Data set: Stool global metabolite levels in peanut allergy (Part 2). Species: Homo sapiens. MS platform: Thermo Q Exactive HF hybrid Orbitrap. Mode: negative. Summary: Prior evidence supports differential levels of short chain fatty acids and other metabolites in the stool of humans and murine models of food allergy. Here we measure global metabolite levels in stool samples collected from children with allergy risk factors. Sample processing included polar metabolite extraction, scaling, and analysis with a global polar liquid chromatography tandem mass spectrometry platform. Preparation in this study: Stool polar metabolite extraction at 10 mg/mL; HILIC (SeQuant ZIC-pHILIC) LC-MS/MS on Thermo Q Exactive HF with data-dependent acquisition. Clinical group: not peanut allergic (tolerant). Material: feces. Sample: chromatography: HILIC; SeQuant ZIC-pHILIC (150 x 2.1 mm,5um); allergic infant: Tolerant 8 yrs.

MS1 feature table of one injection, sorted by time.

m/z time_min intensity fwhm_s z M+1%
155.1072 8.03 5.2e4 10 - -
88.0395 8.03 5.1e4 16 - -
130.0596 8.03 5.0e4 12 - -
242.1034 8.03 3.9e4 14 - -
279.1084 8.03 3.9e4 14 - -
94.9628 8.03 3.7e4 21 - -
154.0616 8.03 3.6e4 22 - -
289.1656 8.05 2.0e5 17 1 18
144.0296 8.05 1.0e5 13 - -
121.0287 8.05 9.8e4 14 - -
133.0499 8.05 3.8e4 10 - -
98.0235 8.05 3.7e4 47 - -
229.1078 8.07 6.9e4 16 - -
111.0192 8.07 6.3e4 13 - -
126.9043 8.07 4.2e4 11 - -
144.0785 8.10 1.9e5 17 - -
214.0830 8.10 8.1e4 16 - -
96.9688 8.10 7.8e4 13 - -
146.0470 8.10 6.8e4 13 - -
190.0716 8.10 5.6e4 17 - -
286.0931 8.10 5.2e4 18 - -
305.0182 8.10 4.9e4 13 - -
143.0343 8.10 4.8e4 13 - -
171.0295 8.10 4.4e4 13 - -
202.0177 8.12 1.9e5 14 - -
143.1072 8.12 1.1e5 24 - -
204.0512 8.12 8.0e4 16 - -
128.0347 8.12 6.4e4 9 - -
155.0346 8.12 5.5e4 13 - -
103.0393 8.12 4.1e4 34 - -
98.0239 8.12 3.7e4 20 - -
127.0395 8.12 3.7e4 14 - -
353.0989 8.12 3.6e4 11 - -
117.0742 8.12 3.5e4 8 - -
176.0018 8.15 1.5e5 14 - -
193.0173 8.15 1.3e5 14 - -
293.1030 8.15 9.5e4 16 1 20
335.0919 8.15 9.2e4 16 - -
138.0190 8.15 4.9e4 15 - -
332.0988 8.15 3.6e4 16 - -
276.0989 8.17 9.7e4 17 - -
87.0079 8.17 3.8e4 32 - -
181.0503 8.20 9.9e4 14 - -
102.0552 8.20 4.1e4 13 - -
123.9014 8.20 4.1e4 25 - -
96.9764 8.20 4.0e4 6 - -
211.0721 8.20 3.5e4 21 - -
197.0455 8.20 3.5e4 16 - -
119.0342 8.22 8.1e4 11 - -
143.0346 8.22 4.7e4 14 - -
259.0725 8.24 8.3e4 17 - -
204.0514 8.24 4.2e4 9 - -
145.0499 8.24 4.1e4 21 - -
287.0708 8.26 6.4e4 19 - -
189.0402 8.26 4.3e4 15 - -
295.0934 8.26 4.1e4 16 - -
228.0988 8.28 1.5e5 24 - -
405.1188 8.28 1.4e5 16 1 25
245.0665 8.28 1.1e5 40 - -
202.0555 8.28 9.5e4 15 2 23
94.0288 8.28 7.1e4 11 - -
200.0562 8.28 4.8e4 38 - -
90.0267 8.28 4.1e4 19 - -
176.0559 8.28 4.1e4 37 - -
361.0926 8.28 3.8e4 26 - -
179.0017 8.28 3.6e4 18 - -
216.0986 8.28 3.6e4 17 - -
152.0348 8.28 3.5e4 9 - -
91.0390 8.31 8.1e4 20 - -
256.0826 8.31 5.8e4 46 - -
111.0193 8.31 4.3e4 24 - -
409.2229 8.31 3.8e4 24 - -
175.0609 8.33 1.1e5 13 - -
94.0290 8.35 4.8e4 8 - -
170.0455 8.35 4.6e4 22 - -
166.0504 8.35 3.8e4 15 - -
217.1079 8.37 1.3e5 17 1 12
115.0392 8.40 4.3e4 37 - -
121.0288 8.42 8.8e4 32 - -
71.0128 8.42 7.6e4 27 - -
287.1499 8.42 7.1e4 24 - -
304.1039 8.42 5.5e4 21 - -
207.0869 8.42 4.3e4 40 - -
147.0658 8.44 7.7e4 18 - -
131.0343 8.44 7.6e4 12 - -
143.0709 8.44 6.5e4 14 - -
175.0244 8.44 6.2e4 32 - -
287.1250 8.44 4.7e4 25 - -
204.1072 8.44 4.7e4 26 - -
157.0865 8.44 4.0e4 29 - -
120.5512 8.44 3.9e4 19 - -
176.0559 8.44 3.6e4 22 - -
201.0513 8.47 1.6e5 14 - -
113.0236 8.47 7.1e4 19 - -
96.9688 8.47 6.6e4 23 - -
171.0407 8.47 5.4e4 8 - -
122.0652 8.47 5.2e4 19 - -
533.3119 8.47 4.6e4 18 - -
128.0347 8.47 4.1e4 48 - -
255.0508 8.47 3.7e4 19 - -
253.0715 8.49 9.2e4 17 - -
266.1522 8.49 6.0e4 14 2 32
152.0347 8.49 3.9e4 13 - -
288.0658 8.49 3.8e4 17 - -
193.0348 8.49 3.8e4 26 - -
138.0634 8.49 3.6e4 6 - -
144.5308 8.49 3.5e4 12 - -
75.0076 8.51 2.0e5 15 - -
188.0561 8.51 1.0e5 22 - -
115.0756 8.51 8.0e4 30 - -
100.0393 8.51 6.3e4 8 - -
123.9015 8.51 3.8e4 33 - -
215.0670 8.51 3.5e4 14 - -
115.0393 8.51 3.5e4 22 - -
283.0781 8.53 2.1e5 20 - -
290.0705 8.53 1.4e5 14 - -
235.0390 8.53 9.6e4 17 - -
189.0875 8.53 8.5e4 22 - -
113.0236 8.53 7.4e4 11 - -
142.0504 8.53 5.1e4 15 - -
181.0863 8.53 4.4e4 15 - -
89.0384 8.53 3.5e4 56 - -
171.0659 8.55 2.4e5 15 - -
170.9964 8.55 1.2e5 14 - -
119.0342 8.55 1.0e5 15 - -
220.0823 8.55 6.8e4 25 - -
202.0719 8.55 5.5e4 24 - -
181.0939 8.55 4.9e4 8 - -
143.0344 8.55 3.7e4 19 - -
242.0779 8.58 1.0e5 15 - -
135.0445 8.58 6.5e4 27 - -
400.1457 8.58 4.8e4 14 - -
96.9764 8.58 3.6e4 15 - -
280.0284 8.60 8.9e4 17 1 18
95.9792 8.60 5.5e4 41 - -
100.0394 8.60 5.5e4 23 - -
397.1864 8.60 5.1e4 16 - -
173.0076 8.60 4.8e4 16 - -
203.0668 8.60 4.6e4 31 - -
247.1185 8.62 2.2e5 14 1 15
272.0776 8.62 1.7e5 15 1 11
188.0672 8.62 1.3e5 14 - -
261.1343 8.62 9.7e4 12 - -
424.1458 8.62 8.7e4 16 1 19
145.0613 8.62 6.9e4 16 - -
149.0604 8.62 5.2e4 35 - -
170.0943 8.62 4.8e4 25 - -
203.0322 8.62 4.5e4 14 - -
217.0350 8.62 4.4e4 22 - -
152.0227 8.62 4.4e4 8 - -
205.0351 8.62 4.1e4 19 - -
147.0295 8.62 4.0e4 15 - -
113.0598 8.62 4.0e4 28 - -
92.0207 8.62 3.8e4 34 - -
217.0713 8.65 2.3e5 18 1 9
201.0764 8.65 1.9e5 16 - -
214.0830 8.65 1.6e5 18 - -
101.0234 8.65 1.5e5 21 - -
131.0343 8.65 5.2e4 10 - -
198.0886 8.65 4.9e4 11 - -
341.1967 8.65 4.5e4 27 - -
123.0549 8.65 4.4e4 10 - -
198.1072 8.65 3.9e4 29 - -
271.0469 8.65 3.6e4 15 - -
91.0390 8.67 6.7e4 18 - -
111.0192 8.67 5.3e4 15 - -
135.0444 8.69 4.4e4 8 - -
142.0504 8.69 4.1e4 12 - -
151.0586 8.69 4.0e4 7 - -
240.0873 8.69 3.6e4 14 - -
243.0621 8.72 1.9e5 16 1 8
173.0564 8.72 1.3e5 20 - -
172.0611 8.72 1.2e5 15 - -
180.0523 8.72 1.0e5 19 - -
115.0756 8.72 7.5e4 12 - -
124.0397 8.72 6.8e4 16 - -
131.7354 8.72 5.0e4 14 - -
103.9981 8.72 4.1e4 24 - -
301.0563 8.72 3.5e4 29 - -
182.0454 8.74 2.0e5 13 - -
101.0234 8.74 1.2e5 20 - -
210.0768 8.74 1.0e5 17 - -
191.0995 8.74 6.9e4 31 2 29
160.0974 8.74 6.0e4 16 - -
239.0595 8.74 5.6e4 19 - -
93.5458 8.74 5.1e4 15 - -
313.0928 8.74 4.3e4 22 - -
121.0287 8.76 8.7e4 24 - -
383.2075 8.76 6.0e4 34 - -
185.0451 8.78 1.6e5 20 - -
261.0402 8.78 8.1e4 14 - -
203.0561 8.78 5.2e4 12 - -
149.0601 8.78 4.6e4 11 - -
197.0814 8.78 4.1e4 19 - -
232.0825 8.81 2.2e5 16 1 10
223.0820 8.81 1.8e5 47 - -
169.0866 8.81 6.7e4 34 - -
217.0502 8.81 6.6e4 14 - -
199.0608 8.81 6.3e4 17 - -
219.0983 8.81 6.2e4 35 - -
92.0205 8.81 3.7e4 56 - -
131.0343 8.81 3.6e4 12 - -
186.0768 8.83 6.0e4 22 - -
169.0864 8.83 5.9e4 16 - -
387.1084 8.83 4.9e4 17 1 31
363.1199 8.83 3.5e4 16 - -
175.0720 8.87 2.2e5 12 - -
150.0415 8.87 1.0e5 13 - -
135.0445 8.87 4.5e4 19 - -
176.0560 8.87 4.5e4 28 - -
119.0343 8.87 4.0e4 6 - -
157.0865 8.87 3.8e4 28 - -
88.0393 8.89 1.2e5 20 - -
133.0499 8.89 7.0e4 16 - -
145.0612 8.89 5.3e4 12 - -
264.1089 8.89 5.1e4 16 - -
204.0873 8.89 4.7e4 55 - -
115.0392 8.89 3.7e4 20 - -
127.0635 8.91 4.9e4 31 - -
168.0662 8.91 4.0e4 16 - -
102.0552 8.91 3.9e4 28 - -
124.0398 8.91 3.6e4 12 - -
150.0417 8.94 6.0e4 8 - -
217.1078 8.96 1.3e5 15 - -
87.0077 8.96 5.0e4 29 - -
184.0610 8.96 3.7e4 30 - -
182.0568 8.98 4.9e4 15 - -
91.0390 8.98 4.6e4 11 - -
111.0192 9.01 1.0e5 26 - -
174.0403 9.01 4.8e4 17 - -
175.0608 9.03 1.9e5 21 - -
179.0345 9.03 7.4e4 20 - -
405.1186 9.03 6.1e4 16 - -
181.0172 9.03 4.8e4 16 - -
341.1000 9.03 4.3e4 16 - -
150.0555 9.03 4.1e4 20 - -
271.1299 9.03 4.0e4 17 - -
238.0717 9.03 3.5e4 20 - -
215.0922 9.05 2.0e5 39 1 9
185.0121 9.05 1.0e5 13 - -
119.0341 9.05 8.2e4 7 - -
313.1040 9.05 3.8e4 24 - -
198.0768 9.07 4.0e4 28 - -
204.0300 9.09 9.5e4 17 - -
85.0283 9.09 8.9e4 14 - -
117.0741 9.09 7.8e4 8 - -
129.0549 9.09 4.7e4 28 - -
197.1001 9.09 3.5e4 17 - -
101.0234 9.12 9.2e4 30 - -
96.9688 9.12 8.6e4 55 - -
105.0372 9.12 7.6e4 16 - -
222.1008 9.12 4.3e4 9 - -
244.0936 9.14 2.2e5 17 1 10
104.9987 9.14 1.3e5 12 - -
143.0344 9.14 7.9e4 19 - -
162.0191 9.14 6.5e4 15 - -
294.0845 9.14 5.1e4 18 - -
255.1351 9.14 5.0e4 18 - -
95.9791 9.16 6.5e4 52 - -
91.0389 9.16 6.1e4 9 - -
123.9014 9.16 5.6e4 25 - -
297.1454 9.16 4.7e4 16 - -
135.0443 9.16 4.4e4 18 - -
361.1264 9.16 3.7e4 18 - -
117.0184 9.16 3.6e4 16 - -
107.0416 9.16 3.5e4 16 - -
119.0342 9.18 1.0e5 13 - -
259.0724 9.18 9.8e4 13 - -
259.1187 9.18 8.8e4 21 1 20
160.0401 9.18 7.0e4 20 - -
131.0342 9.18 5.8e4 20 - -
129.0744 9.18 5.4e4 7 - -
242.0669 9.18 5.1e4 20 - -
261.0425 9.18 4.1e4 9 - -
258.1823 9.18 4.0e4 24 - -
214.1205 9.18 3.7e4 30 - -
116.0934 9.18 3.7e4 9 - -
149.0449 9.20 1.8e5 17 - -
143.1071 9.20 1.5e5 52 - -
219.0315 9.20 1.2e5 11 - -
121.0287 9.20 1.1e5 25 - -
276.1087 9.20 8.8e4 49 - -
160.0396 9.20 6.4e4 22 - -
285.0363 9.20 6.3e4 16 - -
244.0226 9.20 6.2e4 18 - -
313.0500 9.20 6.2e4 13 - -
171.1385 9.20 5.9e4 29 - -
206.0666 9.20 4.8e4 42 - -
100.0395 9.20 4.6e4 30 - -
263.0582 9.20 4.2e4 17 - -
103.9981 9.20 4.1e4 16 - -
321.0826 9.20 4.1e4 39 - -
128.0346 9.20 3.8e4 26 - -
217.0715 9.22 1.9e5 36 - -
222.0978 9.22 8.8e4 16 - -
203.0669 9.22 8.4e4 16 - -
215.1397 9.22 7.1e4 16 - -
155.0013 9.22 5.9e4 10 - -
290.1243 9.22 4.8e4 18 - -
145.0612 9.22 4.4e4 8 - -
171.0293 9.22 3.9e4 19 - -
96.9765 9.22 3.9e4 20 - -
166.9569 9.22 3.7e4 59 - -
90.0267 9.22 3.7e4 77 - -
113.0235 9.25 5.1e4 15 - -
311.0882 9.25 4.4e4 15 - -
495.1837 9.25 4.2e4 16 - -
173.0451 9.27 1.8e5 15 - -
239.1148 9.27 8.2e4 17 - -
204.0509 9.27 7.6e4 20 - -
89.0386 9.27 3.5e4 42 - -
275.0773 9.29 2.3e5 18 1 10
311.0984 9.29 1.0e5 19 - -
216.0332 9.29 1.0e5 16 - -
209.0566 9.29 9.8e4 12 - -
159.0298 9.29 6.4e4 7 - -
80.0106 9.29 6.1e4 69 - -
171.1386 9.29 6.0e4 37 - -
365.1351 9.29 5.3e4 15 - -
163.0607 9.29 5.0e4 20 - -
246.0619 9.29 3.9e4 18 - -
259.1299 9.31 1.2e5 29 - -
272.0777 9.31 6.7e4 20 - -
291.0915 9.31 4.9e4 31 - -
216.0987 9.31 4.7e4 23 - -
155.0015 9.31 3.6e4 7 - -
142.4108 9.31 3.6e4 36 - -
115.0756 9.34 1.8e5 22 - -
180.0773 9.34 1.5e5 14 - -
123.9014 9.34 5.6e4 7 - -
243.0983 9.34 4.1e4 18 - -
205.0537 9.36 1.1e5 12 - -
283.0684 9.36 7.3e4 13 - -
213.0765 9.36 6.9e4 26 - -
197.0563 9.36 4.2e4 12 - -
154.0138 9.38 9.8e4 11 - -
248.0774 9.38 4.5e4 22 - -
135.0444 9.38 4.0e4 19 - -
226.0175 9.38 3.6e4 17 - -
154.0140 9.40 1.1e5 22 - -
182.0454 9.40 7.3e4 27 - -
179.0987 9.40 4.3e4 12 - -
144.1022 9.40 4.0e4 10 - -
119.0341 9.40 4.0e4 15 - -
111.0192 9.40 3.6e4 12 - -
121.0287 9.42 1.0e5 13 - -
128.0345 9.42 9.8e4 19 - -
91.0390 9.42 5.4e4 16 - -
400.1455 9.42 5.1e4 17 - -
177.0764 9.42 3.6e4 16 - -
235.0457 9.42 3.6e4 25 - -
301.1041 9.44 2.3e5 15 1 11
120.0690 9.44 2.0e5 13 - -
185.0815 9.44 1.7e5 14 - -
208.0610 9.44 1.0e5 15 - -
243.0872 9.44 6.7e4 19 - -
129.0551 9.44 5.1e4 14 - -
96.9765 9.44 4.4e4 20 - -
103.0392 9.44 4.0e4 32 - -
103.9980 9.44 3.6e4 21 - -
175.0244 9.47 8.3e4 21 - -
176.0560 9.47 6.7e4 16 - -
123.9013 9.47 4.3e4 12 - -
304.0337 9.47 3.6e4 12 - -
187.1085 9.49 1.2e5 15 - -
87.0077 9.49 7.4e4 41 - -
128.0347 9.49 7.3e4 10 - -
246.0441 9.49 6.5e4 14 - -
210.0768 9.49 6.0e4 19 - -
149.0603 9.49 5.7e4 26 - -
134.9605 9.49 4.6e4 46 - -
90.0268 9.49 4.0e4 53 - -
115.0392 9.49 4.0e4 10 - -
94.9626 9.49 3.7e4 25 - -
160.0611 9.52 9.3e4 13 - -
156.0774 9.52 6.3e4 14 - -
259.0822 9.54 2.3e5 20 1 14
185.0121 9.54 2.1e5 12 - -
385.0236 9.54 1.4e5 14 - -
295.1034 9.54 1.1e5 55 - -
121.5590 9.54 1.0e5 13 - -
397.1350 9.54 9.9e4 18 1 16
365.0332 9.54 9.5e4 15 - -
201.0402 9.54 7.6e4 21 - -
120.0692 9.54 7.6e4 9 - -
91.0390 9.54 5.1e4 29 - -
223.0721 9.54 4.8e4 16 - -
316.1151 9.54 4.7e4 19 - -
216.0510 9.54 3.8e4 17 - -
369.0286 9.54 3.6e4 10 - -
216.1240 9.56 1.1e5 12 - -
212.0561 9.56 1.1e5 21 - -
306.1195 9.56 8.6e4 19 - -
257.0778 9.56 8.3e4 18 - -
203.0921 9.56 7.8e4 23 - -
151.0607 9.56 7.6e4 14 - -
261.0978 9.56 6.0e4 20 - -
113.0235 9.56 5.6e4 19 - -
367.0300 9.56 4.5e4 14 - -
288.0660 9.56 4.2e4 20 - -
